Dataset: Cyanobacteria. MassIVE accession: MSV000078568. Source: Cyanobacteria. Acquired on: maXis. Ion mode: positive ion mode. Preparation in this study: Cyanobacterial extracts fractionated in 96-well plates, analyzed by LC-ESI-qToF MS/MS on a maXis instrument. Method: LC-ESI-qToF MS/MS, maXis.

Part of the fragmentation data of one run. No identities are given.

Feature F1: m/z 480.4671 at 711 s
mass=102.061;height=86
mass=103.996;height=92
mass=116.073;height=86
mass=149.087;height=86
mass=158.915;height=122
mass=172.112;height=115
mass=186.126;height=103
mass=228.162;height=329
mass=229.167;height=83
mass=242.208;height=171
mass=256.185;height=1000
mass=257.191;height=197
mass=258.201;height=83
mass=260.228;height=83
mass=266.141;height=83
mass=282.232;height=92
mass=282.905;height=92
mass=284.208;height=237
mass=299.229;height=92
mass=301.854;height=109
mass=312.226;height=100
mass=313.236;height=98
mass=331.338;height=109
mass=343.101;height=88
mass=368.702;height=98
mass=385.199;height=94
mass=410.868;height=90
mass=410.989;height=103
mass=414.149;height=120
mass=441.162;height=96
mass=444.929;height=86
mass=445.198;height=98
mass=460.720;height=98
mass=469.783;height=86
mass=477.112;height=88
mass=478.386;height=86

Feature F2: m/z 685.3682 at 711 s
mass=90.947;height=351
mass=125.030;height=334
mass=158.920;height=439
mass=207.037;height=439
mass=217.054;height=316
mass=226.887;height=605
mass=243.099;height=377
mass=265.895;height=377
mass=271.068;height=316
mass=277.085;height=316
mass=280.174;height=413
mass=294.844;height=430
mass=300.097;height=395
mass=304.806;height=421
mass=326.211;height=491
mass=333.064;height=439
mass=338.232;height=334
mass=386.985;height=368
mass=430.782;height=597
mass=446.765;height=307
mass=447.767;height=360
mass=452.828;height=307
mass=496.123;height=491
mass=498.758;height=439
mass=540.428;height=395
mass=548.981;height=316
mass=566.776;height=448
mass=618.371;height=342
mass=628.061;height=334
mass=670.064;height=386
mass=682.239;height=360
mass=682.438;height=290
mass=682.500;height=351
mass=683.232;height=1000

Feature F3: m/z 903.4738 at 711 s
mass=158.916;height=151
mass=226.882;height=918
mass=362.816;height=226
mass=420.749;height=114
mass=430.779;height=247
mass=459.086;height=102
mass=498.751;height=137
mass=503.092;height=119
mass=504.092;height=131
mass=518.073;height=103
mass=520.086;height=133
mass=531.085;height=151
mass=566.727;height=166
mass=566.780;height=110
mass=575.085;height=123
mass=591.036;height=121
mass=591.084;height=107
mass=593.091;height=105
mass=606.104;height=128
mass=634.689;height=424
mass=661.098;height=109
mass=666.603;height=100
mass=702.650;height=254
mass=770.617;height=303
mass=825.285;height=285
mass=826.282;height=536
mass=827.285;height=217
mass=836.261;height=123
mass=838.587;height=170
mass=853.263;height=189
mass=854.267;height=159
mass=855.271;height=103
mass=885.281;height=1000
mass=886.284;height=561
mass=886.407;height=114
mass=887.291;height=250

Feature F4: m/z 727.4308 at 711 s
mass=466.422;height=20
mass=663.545;height=25
mass=685.227;height=1000
mass=686.231;height=468
mass=687.234;height=103
mass=688.235;height=45

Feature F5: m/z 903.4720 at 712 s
mass=158.869;height=114
mass=226.817;height=832
mass=272.787;height=84
mass=294.761;height=106
mass=362.708;height=292
mass=363.714;height=95
mass=430.653;height=123
mass=458.938;height=139
mass=485.939;height=111
mass=491.956;height=96
mass=498.600;height=111
mass=514.917;height=111
mass=514.949;height=111
mass=519.931;height=92
mass=530.919;height=96
mass=532.935;height=112
mass=566.543;height=156
mass=590.904;height=155
mass=591.907;height=120
mass=605.932;height=167
mass=607.951;height=88
mass=634.498;height=257
mass=660.907;height=93
mass=702.446;height=265
mass=770.378;height=150
mass=798.129;height=85
mass=809.044;height=88
mass=825.036;height=450
mass=826.031;height=295
mass=828.029;height=101
mass=853.006;height=281
mass=854.007;height=111
mass=885.016;height=1000
mass=886.021;height=494
mass=887.017;height=179
mass=901.093;height=103

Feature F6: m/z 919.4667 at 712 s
mass=158.868;height=318
mass=226.814;height=930
mass=256.178;height=318
mass=362.711;height=737
mass=438.229;height=343
mass=473.942;height=313
mass=475.975;height=323
mass=476.973;height=530
mass=491.924;height=424
mass=502.934;height=530
mass=503.947;height=348
mass=504.921;height=384
mass=530.922;height=485
mass=531.925;height=404
mass=558.893;height=338
mass=562.911;height=530
mass=572.912;height=328
mass=590.903;height=1000
mass=591.905;height=915
mass=606.872;height=374
mass=626.883;height=303
mass=658.904;height=399
mass=676.888;height=626
mass=677.884;height=419
mass=685.051;height=308
mass=788.089;height=404
mass=815.067;height=712
mass=832.050;height=601
mass=833.046;height=995
mass=834.055;height=536
mass=875.036;height=354
mass=876.039;height=525
mass=901.003;height=763
mass=901.997;height=854
mass=903.005;height=399
mass=916.989;height=480

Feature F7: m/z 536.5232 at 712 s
mass=144.056;height=659
mass=194.075;height=412
mass=201.938;height=494
mass=202.815;height=459
mass=226.809;height=576
mass=254.138;height=530
mass=256.107;height=424
mass=268.771;height=435
mass=270.159;height=506
mass=282.145;height=682
mass=284.121;height=1000
mass=285.153;height=518
mass=301.898;height=435
mass=323.908;height=447
mass=336.729;height=482
mass=345.808;height=459
mass=362.734;height=530
mass=381.819;height=435
mass=391.807;height=424
mass=441.033;height=424
mass=492.249;height=600
mass=498.059;height=471
mass=506.973;height=341
mass=520.231;height=435
mass=533.215;height=341
mass=533.518;height=459
mass=534.033;height=600
mass=534.171;height=576
mass=534.241;height=823
mass=534.957;height=471
mass=535.011;height=388

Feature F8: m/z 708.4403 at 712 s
mass=158.865;height=77
mass=160.925;height=112
mass=226.814;height=127
mass=230.792;height=213
mass=248.098;height=86
mass=253.906;height=73
mass=306.920;height=93
mass=307.925;height=83
mass=362.725;height=161
mass=370.944;height=80
mass=382.907;height=85
mass=401.724;height=80
mass=404.669;height=85
mass=438.938;height=270
mass=439.940;height=204
mass=493.824;height=73
mass=494.968;height=1000
mass=495.969;height=371
mass=496.975;height=114
mass=523.895;height=77
mass=550.994;height=446
mass=551.999;height=171
mass=572.788;height=83
mass=600.845;height=77
mass=607.026;height=194
mass=608.028;height=106
mass=663.054;height=708
mass=663.177;height=73
mass=664.057;height=471
mass=672.518;height=78
mass=704.037;height=173
mass=705.039;height=165
mass=706.049;height=158
mass=706.139;height=77
mass=706.245;height=81
mass=706.883;height=85

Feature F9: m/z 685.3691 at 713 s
mass=685.024;height=1000

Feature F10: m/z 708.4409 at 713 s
mass=200.980;height=43
mass=226.812;height=131
mass=228.823;height=38
mass=242.778;height=38
mass=343.998;height=38
mass=362.946;height=61
mass=382.910;height=76
mass=433.901;height=56
mass=438.940;height=440
mass=439.901;height=42
mass=439.942;height=118
mass=481.817;height=40
mass=494.966;height=1000
mass=495.036;height=57
mass=495.087;height=38
mass=495.914;height=39
mass=495.971;height=425
mass=496.974;height=126
mass=497.978;height=88
mass=540.081;height=40
mass=550.995;height=685
mass=551.999;height=194
mass=607.023;height=146
mass=608.035;height=118
mass=609.028;height=59
mass=648.156;height=38
mass=660.669;height=49
mass=663.054;height=721
mass=663.133;height=42
mass=664.057;height=334
mass=665.059;height=118
mass=666.051;height=52
mass=704.039;height=85
mass=704.974;height=50
mass=705.041;height=42
mass=705.106;height=46

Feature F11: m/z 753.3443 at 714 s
mass=158.866;height=55
mass=226.817;height=157
mass=242.795;height=46
mass=243.796;height=47
mass=288.759;height=46
mass=302.030;height=44
mass=353.029;height=46
mass=362.703;height=77
mass=419.483;height=42
mass=419.699;height=48
mass=495.262;height=41
mass=499.045;height=41
mass=613.649;height=40
mass=663.070;height=43
mass=670.245;height=40
mass=682.656;height=45
mass=683.407;height=44
mass=685.019;height=1000
mass=686.023;height=436
mass=687.025;height=138
mass=688.035;height=71
mass=693.939;height=66
mass=702.449;height=43
mass=703.024;height=41
mass=704.051;height=49
mass=705.035;height=41
mass=708.950;height=245
mass=709.957;height=194
mass=710.949;height=169
mass=711.944;height=84
mass=712.966;height=54
mass=726.024;height=53
mass=727.007;height=42
mass=749.094;height=72
mass=750.058;height=89
mass=751.062;height=105

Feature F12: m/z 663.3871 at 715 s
mass=134.051;height=64
mass=158.869;height=95
mass=184.779;height=72
mass=188.005;height=74
mass=226.814;height=224
mass=228.815;height=58
mass=249.024;height=60
mass=252.726;height=63
mass=256.108;height=69
mass=301.043;height=74
mass=308.925;height=58
mass=326.889;height=77
mass=327.891;height=57
mass=358.651;height=63
mass=362.710;height=207
mass=362.788;height=68
mass=366.164;height=61
mass=382.910;height=248
mass=391.981;height=69
mass=430.661;height=69
mass=438.941;height=479
mass=439.936;height=215
mass=440.942;height=69
mass=450.889;height=63
mass=458.664;height=75
mass=487.880;height=58
mass=494.970;height=1000
mass=495.969;height=215
mass=496.379;height=60
mass=550.997;height=186
mass=552.004;height=66
mass=607.026;height=426
mass=608.020;height=140
mass=610.039;height=68
mass=660.599;height=68
mass=661.054;height=196

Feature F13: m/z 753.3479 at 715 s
mass=94.011;height=37
mass=120.989;height=37
mass=158.863;height=43
mass=226.815;height=111
mass=264.779;height=45
mass=330.964;height=37
mass=331.714;height=41
mass=411.932;height=37
mass=430.666;height=43
mass=468.377;height=35
mass=486.080;height=35
mass=501.066;height=38
mass=566.531;height=37
mass=569.623;height=37
mass=634.490;height=35
mass=669.062;height=52
mass=675.003;height=35
mass=681.837;height=37
mass=684.062;height=53
mass=684.889;height=46
mass=685.024;height=1000
mass=685.147;height=44
mass=686.025;height=456
mass=687.032;height=130
mass=692.752;height=40
mass=703.009;height=37
mass=705.059;height=44
mass=708.950;height=190
mass=709.956;height=135
mass=710.952;height=161
mass=711.007;height=46
mass=711.955;height=87
mass=729.091;height=56
mass=747.777;height=36
mass=749.033;height=35
mass=751.036;height=41

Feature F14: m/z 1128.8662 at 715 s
mass=226.814;height=161
mass=228.201;height=42
mass=268.795;height=44
mass=350.668;height=48
mass=358.677;height=43
mass=362.711;height=150
mass=430.661;height=91
mass=431.668;height=50
mass=436.916;height=46
mass=437.973;height=47
mass=462.973;height=42
mass=465.085;height=45
mass=466.256;height=1000
mass=466.342;height=49
mass=467.019;height=44
mass=467.254;height=434
mass=467.904;height=44
mass=468.257;height=109
mass=468.993;height=44
mass=498.595;height=52
mass=502.889;height=42
mass=583.575;height=44
mass=592.455;height=45
mass=601.100;height=48
mass=634.481;height=44
mass=685.032;height=68
mass=686.020;height=54
mass=702.439;height=56
mass=760.374;height=45
mass=855.321;height=49
mass=856.348;height=43
mass=888.628;height=45
mass=945.084;height=42
mass=964.210;height=48
mass=1059.154;height=46
mass=1063.152;height=49

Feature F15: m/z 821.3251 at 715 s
mass=145.889;height=80
mass=157.004;height=80
mass=161.010;height=147
mass=162.010;height=95
mass=162.032;height=71
mass=163.028;height=201
mass=164.046;height=99
mass=226.819;height=236
mass=286.981;height=93
mass=329.045;height=95
mass=362.709;height=71
mass=401.710;height=113
mass=482.242;height=73
mass=488.038;height=91
mass=530.542;height=100
mass=536.254;height=91
mass=547.137;height=76
mass=572.475;height=76
mass=597.083;height=87
mass=602.179;height=84
mass=607.037;height=78
mass=608.531;height=74
mass=684.946;height=78
mass=685.024;height=1000
mass=686.032;height=548
mass=687.028;height=216
mass=687.995;height=84
mass=688.904;height=76
mass=703.041;height=115
mass=705.057;height=74
mass=736.835;height=78
mass=785.063;height=74
mass=817.099;height=73
mass=818.037;height=78
mass=818.253;height=78
mass=819.264;height=110

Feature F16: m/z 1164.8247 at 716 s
mass=107.900;height=54
mass=151.019;height=58
mass=158.866;height=71
mass=226.815;height=168
mass=273.725;height=58
mass=290.889;height=55
mass=298.150;height=54
mass=352.690;height=52
mass=362.711;height=188
mass=420.010;height=61
mass=424.868;height=57
mass=430.657;height=90
mass=431.668;height=65
mass=495.259;height=52
mass=497.541;height=55
mass=498.601;height=202
mass=501.137;height=55
mass=502.215;height=62
mass=505.551;height=57
mass=506.849;height=54
mass=508.228;height=54
mass=614.533;height=61
mass=634.503;height=82
mass=676.585;height=59
mass=685.024;height=1000
mass=685.415;height=57
mass=686.024;height=657
mass=686.094;height=66
mass=687.025;height=122
mass=719.412;height=54
mass=731.096;height=70
mass=770.434;height=67
mass=797.097;height=57
mass=821.071;height=57
mass=1042.691;height=54
mass=1087.562;height=73

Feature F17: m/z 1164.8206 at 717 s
mass=100.995;height=55
mass=158.868;height=56
mass=226.814;height=292
mass=227.817;height=53
mass=242.785;height=55
mass=294.764;height=55
mass=338.984;height=47
mass=362.712;height=175
mass=363.720;height=49
mass=368.948;height=45
mass=386.131;height=58
mass=404.681;height=49
mass=426.986;height=45
mass=430.657;height=135
mass=439.885;height=56
mass=497.306;height=53
mass=498.224;height=52
mass=498.597;height=287
mass=502.180;height=47
mass=536.588;height=47
mass=583.546;height=45
mass=685.022;height=1000
mass=686.028;height=522
mass=687.030;height=154
mass=702.418;height=47
mass=703.013;height=72
mass=703.442;height=43
mass=838.299;height=92
mass=876.949;height=47
mass=902.994;height=52
mass=976.137;height=60
mass=1089.596;height=46
mass=1101.057;height=51
mass=1105.484;height=46
mass=1120.622;height=49
mass=1137.841;height=65

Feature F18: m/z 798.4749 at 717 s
mass=47.898;height=100
mass=121.015;height=78
mass=130.076;height=83
mass=132.822;height=78
mass=132.995;height=76
mass=136.031;height=1000
mass=136.074;height=76
mass=136.978;height=85
mass=137.028;height=152
mass=138.021;height=87
mass=139.039;height=80
mass=158.871;height=141
mass=216.823;height=85
mass=226.817;height=431
mass=227.813;height=81
mass=230.793;height=85
mass=267.257;height=81
mass=347.983;height=85
mass=362.703;height=196
mass=422.840;height=85
mass=430.650;height=104
mass=466.536;height=93
mass=467.529;height=93
mass=498.596;height=230
mass=521.199;height=85
mass=526.823;height=87
mass=591.593;height=81
mass=625.041;height=81
mass=634.505;height=133
mass=660.072;height=81
mass=685.018;height=169
mass=686.026;height=106
mass=687.045;height=87
mass=727.024;height=87
mass=727.560;height=96
mass=794.052;height=78

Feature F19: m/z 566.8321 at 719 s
mass=158.867;height=504
mass=216.790;height=70
mass=226.816;height=1000
mass=227.818;height=128
mass=236.934;height=68
mass=243.799;height=73
mass=252.760;height=70
mass=282.149;height=66
mass=290.902;height=70
mass=294.762;height=179
mass=295.766;height=78
mass=320.670;height=63
mass=362.707;height=653
mass=362.780;height=65
mass=363.714;height=95
mass=364.708;height=63
mass=372.874;height=91
mass=429.022;height=76
mass=429.100;height=80
mass=430.654;height=396
mass=431.667;height=68
mass=433.960;height=66
mass=466.235;height=63
mass=478.251;height=75
mass=497.064;height=65
mass=498.607;height=66
mass=502.184;height=68
mass=520.277;height=63
mass=522.251;height=91
mass=523.255;height=86
mass=525.896;height=63
mass=532.021;height=73
mass=563.528;height=66
mass=564.245;height=103
mass=564.297;height=111
mass=564.521;height=80

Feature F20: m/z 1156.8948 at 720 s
mass=158.870;height=63
mass=226.814;height=113
mass=230.781;height=88
mass=243.799;height=68
mass=294.756;height=95
mass=301.035;height=88
mass=352.685;height=81
mass=362.708;height=124
mass=430.657;height=82
mass=447.662;height=124
mass=460.976;height=72
mass=464.935;height=136
mass=494.178;height=75
mass=494.267;height=1000
mass=495.270;height=410
mass=498.605;height=185
mass=528.527;height=68
mass=548.915;height=68
mass=553.871;height=70
mass=618.577;height=82
mass=650.438;height=68
mass=663.044;height=66
mass=685.036;height=65
mass=698.711;height=73
mass=753.341;height=70
mass=841.377;height=79
mass=857.145;height=84
mass=890.597;height=82
mass=926.977;height=86
mass=991.209;height=68
mass=1001.312;height=79
mass=1003.144;height=77
mass=1003.692;height=72
mass=1034.663;height=68
mass=1061.666;height=70
mass=1117.274;height=82

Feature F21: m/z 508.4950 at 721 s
mass=114.026;height=506
mass=158.863;height=450
mass=164.797;height=427
mass=226.814;height=1000
mass=242.101;height=427
mass=242.135;height=472
mass=249.985;height=461
mass=256.106;height=393
mass=257.110;height=742
mass=267.121;height=450
mass=276.758;height=528
mass=277.981;height=405
mass=284.126;height=742
mass=362.720;height=562
mass=370.938;height=528
mass=371.650;height=517
mass=372.937;height=697
mass=388.711;height=393
mass=410.424;height=416
mass=414.366;height=472
mass=436.197;height=450
mass=436.874;height=427
mass=438.876;height=697
mass=439.890;height=539
mass=440.704;height=517
mass=440.896;height=405
mass=464.241;height=450
mass=466.211;height=663
mass=473.017;height=427
mass=489.516;height=382
mass=505.055;height=652
mass=505.201;height=337
mass=505.359;height=393
mass=506.245;height=326

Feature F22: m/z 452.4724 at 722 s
mass=158.868;height=411
mass=180.881;height=711
mass=186.918;height=544
mass=215.124;height=511
mass=216.793;height=533
mass=217.975;height=389
mass=219.257;height=456
mass=226.818;height=489
mass=229.133;height=411
mass=245.825;height=467
mass=252.719;height=489
mass=256.141;height=600
mass=271.115;height=422
mass=271.747;height=567
mass=296.151;height=467
mass=303.979;height=544
mass=314.769;height=433
mass=314.914;height=411
mass=383.956;height=467
mass=384.861;height=478
mass=384.939;height=1000
mass=385.083;height=544
mass=404.676;height=556
mass=409.094;height=511
mass=413.017;height=722
mass=430.655;height=456
mass=449.967;height=289
mass=450.008;height=433
mass=450.280;height=544
mass=450.833;height=389
mass=450.963;height=633

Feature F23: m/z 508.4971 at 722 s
mass=226.813;height=492
mass=238.112;height=352
mass=242.097;height=320
mass=256.112;height=258
mass=257.109;height=352
mass=270.152;height=305
mass=284.118;height=297
mass=296.120;height=515
mass=296.151;height=398
mass=306.708;height=273
mass=310.156;height=320
mass=322.303;height=367
mass=360.899;height=328
mass=370.933;height=1000
mass=371.947;height=312
mass=376.011;height=453
mass=388.946;height=281
mass=389.947;height=273
mass=410.753;height=539
mass=437.962;height=344
mass=438.886;height=375
mass=439.876;height=312
mass=466.223;height=211
mass=469.522;height=297
mass=474.033;height=375
mass=480.229;height=375
mass=493.466;height=359
mass=502.812;height=305
mass=505.015;height=352
mass=505.203;height=258
mass=505.248;height=515
mass=505.501;height=273
mass=506.214;height=594
mass=506.264;height=859
mass=506.952;height=250

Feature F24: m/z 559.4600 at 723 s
mass=158.870;height=276
mass=169.088;height=296
mass=214.963;height=317
mass=216.948;height=283
mass=226.813;height=1000
mass=261.985;height=290
mass=275.778;height=324
mass=284.739;height=255
mass=286.747;height=386
mass=288.758;height=324
mass=336.727;height=255
mass=356.930;height=255
mass=379.687;height=269
mass=431.038;height=262
mass=431.653;height=276
mass=456.658;height=269
mass=475.475;height=248
mass=488.849;height=338
mass=488.964;height=276
mass=489.593;height=269
mass=503.319;height=276
mass=513.068;height=269
mass=515.924;height=262
mass=519.976;height=262
mass=521.469;height=338
mass=524.037;height=255
mass=538.532;height=276
mass=540.219;height=269
mass=554.993;height=290
mass=555.241;height=310
mass=555.525;height=296
mass=556.381;height=310
mass=557.062;height=634
mass=557.104;height=352
mass=557.235;height=393

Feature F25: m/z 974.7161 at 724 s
mass=139.967;height=103
mass=198.837;height=98
mass=226.816;height=1000
mass=226.848;height=98
mass=228.818;height=101
mass=294.762;height=179
mass=294.905;height=101
mass=308.953;height=98
mass=313.014;height=105
mass=313.841;height=105
mass=362.707;height=497
mass=363.710;height=105
mass=430.654;height=284
mass=441.029;height=152
mass=466.256;height=351
mass=467.256;height=103
mass=494.269;height=387
mass=495.273;height=112
mass=549.099;height=114
mass=560.042;height=123
mass=566.560;height=139
mass=634.507;height=136
mass=698.848;height=112
mass=702.438;height=474
mass=706.439;height=116
mass=727.434;height=107
mass=755.978;height=110
mass=770.204;height=134
mass=770.380;height=199
mass=838.338;height=255
mass=840.463;height=103
mass=861.229;height=110
mass=906.293;height=235
mass=907.192;height=98
mass=927.435;height=101
mass=955.609;height=123

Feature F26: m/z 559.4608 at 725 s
mass=130.084;height=303
mass=150.848;height=282
mass=158.866;height=282
mass=158.892;height=289
mass=194.943;height=282
mass=216.794;height=500
mass=226.814;height=1000
mass=233.006;height=254
mass=284.118;height=352
mass=290.800;height=303
mass=305.704;height=331
mass=352.678;height=542
mass=356.937;height=324
mass=362.710;height=282
mass=423.795;height=254
mass=492.829;height=254
mass=492.970;height=310
mass=494.106;height=310
mass=513.451;height=289
mass=531.758;height=254
mass=551.071;height=429
mass=556.133;height=204
mass=557.115;height=584

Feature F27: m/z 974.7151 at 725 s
mass=220.974;height=89
mass=226.813;height=1000
mass=242.781;height=92
mass=265.801;height=81
mass=294.760;height=133
mass=300.993;height=96
mass=308.966;height=89
mass=311.067;height=81
mass=313.961;height=83
mass=362.707;height=344
mass=364.715;height=92
mass=430.654;height=248
mass=436.756;height=96
mass=438.874;height=79
mass=441.023;height=83
mass=466.247;height=242
mass=467.253;height=240
mass=468.253;height=83
mass=494.268;height=100
mass=498.600;height=96
mass=508.258;height=116
mass=566.545;height=141
mass=566.590;height=81
mass=609.417;height=81
mass=634.498;height=144
mass=647.906;height=83
mass=702.439;height=179
mass=718.194;height=83
mass=770.383;height=261
mass=771.388;height=87
mass=782.352;height=83
mass=838.326;height=183
mass=839.328;height=113
mass=840.334;height=174
mass=867.738;height=79
mass=973.131;height=92

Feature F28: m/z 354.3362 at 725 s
mass=147.911;height=590
mass=158.870;height=623
mass=208.985;height=967
mass=216.791;height=541
mass=216.921;height=688
mass=216.959;height=951
mass=218.786;height=803
mass=272.833;height=853
mass=281.042;height=836
mass=283.931;height=1000
mass=284.122;height=672

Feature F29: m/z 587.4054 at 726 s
mass=108.021;height=319
mass=158.867;height=336
mass=226.810;height=311
mass=249.756;height=302
mass=283.109;height=353
mass=286.718;height=353
mass=327.111;height=294
mass=352.686;height=328
mass=362.713;height=328
mass=380.981;height=302
mass=384.947;height=210
mass=385.662;height=344
mass=440.031;height=437
mass=467.499;height=344
mass=471.043;height=555
mass=486.066;height=294
mass=488.178;height=395
mass=520.926;height=294
mass=531.093;height=286
mass=532.077;height=311
mass=538.240;height=370
mass=544.230;height=378
mass=545.211;height=420
mass=554.526;height=319
mass=571.084;height=302
mass=583.478;height=353
mass=583.550;height=294
mass=584.069;height=294
mass=584.218;height=344
mass=584.550;height=328
mass=585.021;height=437
mass=585.081;height=1000
mass=585.180;height=294
mass=585.214;height=344
mass=585.257;height=294
mass=585.687;height=445

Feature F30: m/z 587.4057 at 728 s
mass=148.932;height=413
mass=176.901;height=391
mass=226.812;height=1000
mass=242.778;height=402
mass=243.797;height=500
mass=250.787;height=511
mass=254.134;height=478
mass=256.802;height=457
mass=258.977;height=435
mass=281.009;height=424
mass=300.048;height=402
mass=312.989;height=413
mass=318.954;height=467
mass=334.978;height=467
mass=354.757;height=413
mass=382.950;height=663
mass=384.949;height=435
mass=445.052;height=663
mass=449.691;height=402
mass=472.062;height=402
mass=512.882;height=424
mass=530.194;height=424
mass=539.247;height=772
mass=547.100;height=413
mass=554.536;height=554
mass=555.000;height=620
mass=556.004;height=500
mass=566.537;height=478
mass=571.094;height=859
mass=581.036;height=446
mass=583.513;height=478
mass=584.016;height=467
mass=584.246;height=391
mass=584.503;height=435
mass=584.999;height=500
mass=585.085;height=424
